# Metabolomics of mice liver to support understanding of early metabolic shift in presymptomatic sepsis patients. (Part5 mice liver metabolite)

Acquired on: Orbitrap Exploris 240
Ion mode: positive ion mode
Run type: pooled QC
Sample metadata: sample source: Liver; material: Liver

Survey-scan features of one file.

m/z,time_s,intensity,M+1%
638.877,435,6.8e5,-
710.269,435,6.7e5,-
839.816,435,6.3e5,85
741.697,435,5.2e5,-
741.840,435,4.9e5,-
167.107,435,4.6e5,-
839.650,435,4.6e5,118
741.554,435,4.5e5,-
121.050,435,4.4e5,-
649.361,435,4.3e5,-
710.901,435,4.2e5,-
818.805,435,3.9e5,-
649.110,435,3.8e5,-
649.236,435,3.7e5,-
871.158,435,3.7e5,-
746.852,435,3.3e5,-
719.842,435,3.3e5,-
101.060,435,3.2e5,-
710.412,435,2.9e5,-
210.110,435,1.6e5,-
830.649,435,1.2e6,-
711.843,435,1.1e6,-
356.254,435,1.1e6,-
711.985,435,1.0e6,-
689.394,435,8.5e5,-
711.699,435,8.1e5,-
712.129,435,7.2e5,-
74.096,435,6.1e5,-
861.490,435,5.8e5,68
712.272,435,5.5e5,-
829.979,435,4.8e5,-
741.983,435,4.0e5,-
689.795,435,3.7e5,-
819.436,435,1.6e5,-
181.071,436,8.0e5,-
179.107,436,7.5e5,-
689.594,436,7.4e5,-
861.742,436,6.6e5,-
163.061,436,6.3e5,-
392.255,436,4.3e5,-
689.996,436,2.5e5,-
88.022,437,8.2e5,-
151.112,437,5.7e5,-
202.144,437,4.7e5,-
223.130,437,4.0e5,-
133.101,437,3.9e5,-
183.102,437,3.6e5,-
265.035,437,7.7e5,-
684.942,437,6.9e5,-
171.102,437,5.5e5,-
685.088,437,5.5e5,-
799.099,437,5.4e5,-
685.229,437,4.9e5,-
123.117,437,3.1e5,-
73.065,437,2.0e5,-
171.138,438,3.5e5,-
155.107,439,9.6e5,-
185.115,439,5.9e5,-
781.126,440,1.3e6,82
843.732,441,4.4e5,-
839.533,442,8.6e5,-
903.953,442,4.8e5,-
840.975,442,4.7e5,-
783.566,443,1.1e6,-
784.963,443,4.6e5,-
183.138,443,9.7e5,-
758.669,443,8.3e5,-
774.424,444,1.1e6,-
688.933,444,1.1e6,-
688.822,444,9.9e5,-
758.416,444,9.1e5,-
788.934,444,9.1e5,-
866.903,444,8.6e5,-
95.086,444,8.1e5,-
782.176,444,7.9e5,-
919.786,445,1.4e6,-
885.053,445,1.2e6,-
919.925,445,9.6e5,-
828.187,445,9.6e5,-
798.149,447,1.0e6,-
796.488,447,9.3e5,-
814.939,448,7.0e5,-
746.747,449,1.2e6,-
309.227,449,1.0e6,-
870.568,449,7.1e5,-
963.543,449,1.3e6,-
771.542,449,1.1e6,-
723.507,449,1.0e6,-
203.086,449,7.7e5,-
703.886,450,1.3e6,-
155.107,452,5.3e5,-
225.043,452,4.0e5,-
212.165,453,1.3e6,-
158.027,454,1.2e6,-
236.072,454,8.7e5,-
197.152,455,6.5e5,-
109.065,455,5.6e5,-
83.086,455,3.7e5,-
268.188,455,7.9e5,-
95.085,457,2.4e5,-
